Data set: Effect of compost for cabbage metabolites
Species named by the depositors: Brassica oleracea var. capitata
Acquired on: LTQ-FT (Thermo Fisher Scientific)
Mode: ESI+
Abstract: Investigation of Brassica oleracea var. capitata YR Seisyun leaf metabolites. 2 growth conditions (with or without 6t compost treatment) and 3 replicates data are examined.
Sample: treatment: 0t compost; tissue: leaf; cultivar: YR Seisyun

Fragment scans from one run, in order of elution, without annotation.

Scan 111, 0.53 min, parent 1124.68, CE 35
- MAJOR, over 50%: 1065.69; 1066.65
- MODERATE, 15 to 50%: 1106.68; 1105.68
- MINOR, up to 15%: 994.59; 995.68; 1038.67; 1037.70; 1095.63; 1096.75

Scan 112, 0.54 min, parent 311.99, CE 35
- MAJOR, over 50%: 283.98; 246.06
- MODERATE, 15 to 50%: 269.87; 248.02; 203.94
- MINOR, up to 15%: 247.07; 206.07; 177.02; 211.20; 210.15; 249.03; 226.96

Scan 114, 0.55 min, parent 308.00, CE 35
- MAJOR, over 50%: 279.98; 244.04; 265.94
- MODERATE, 15 to 50%: 202.07
- MINOR, up to 15%: 245.10; 209.12; 175.08; 208.09; 238.03

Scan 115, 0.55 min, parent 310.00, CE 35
- MAJOR, over 50%: 282.00; 246.07; 267.92
- MODERATE, 15 to 50%: 244.08; 203.97
- MINOR, up to 15%: 202.03; 245.08; 247.07; 209.14; 208.10; 177.11; 175.07; 210.22

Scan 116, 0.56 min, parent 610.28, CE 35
- MAJOR, over 50%: 448.25; 397.22
- MODERATE, 15 to 50%: 449.21; 398.22; 577.29
- MINOR, up to 15%: 436.15; 195.11; 365.23; 368.14; 578.31; 236.19; 366.29; 437.15; 592.26; 369.14; 174.30

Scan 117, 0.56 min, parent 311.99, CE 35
- MAJOR, over 50%: 283.89; 246.05; 269.88
- MODERATE, 15 to 50%: 248.04; 204.00
- MINOR, up to 15%: 247.07; 206.01; 177.07; 211.14; 210.21; 227.03

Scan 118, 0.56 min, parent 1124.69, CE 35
- MAJOR, over 50%: 1066.60; 1065.63
- MODERATE, 15 to 50%: 1106.64; 1105.71
- MINOR, up to 15%: 995.58; 994.57; 1096.67; 1038.70; 1037.78

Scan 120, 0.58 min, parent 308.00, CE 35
- MAJOR, over 50%: 280.02; 244.02
- MODERATE, 15 to 50%: 266.02; 202.06
- MINOR, up to 15%: 245.11; 175.00; 209.14; 208.11; 238.01

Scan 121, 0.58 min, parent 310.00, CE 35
- MAJOR, over 50%: 282.00; 246.06; 268.00
- MODERATE, 15 to 50%: 244.03; 204.03
- MINOR, up to 15%: 201.95; 247.18; 245.24; 209.18; 177.06; 208.14; 240.03; 211.20; 175.15

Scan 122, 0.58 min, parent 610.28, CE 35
- MAJOR, over 50%: 448.22; 397.24
- MODERATE, 15 to 50%: 449.26; 398.25; 577.26
- MINOR, up to 15%: 195.08; 436.18; 365.24; 578.25; 368.22; 236.20; 366.24; 592.22; 224.19

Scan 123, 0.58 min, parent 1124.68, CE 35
- MAJOR, over 50%: 1066.65; 1065.64
- MODERATE, 15 to 50%: 1106.64
- MINOR, up to 15%: 1105.65; 995.62; 994.57; 1038.72; 1096.64

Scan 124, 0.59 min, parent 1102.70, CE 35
- MAJOR, over 50%: 665.33; 666.33
- MODERATE, 15 to 50%: 1084.57; 647.27; 648.26; 485.25; 486.27; 1044.49; 1083.66
- MINOR, up to 15%: 892.47; 607.31; 1043.54; 504.16; 893.39; 339.30; 608.27; 988.46; 971.53; 487.28; 632.13; 1074.65; 891.33; 834.37; 745.44; 536.23; 1073.85; 989.65; 970.65; 391.30; 746.34
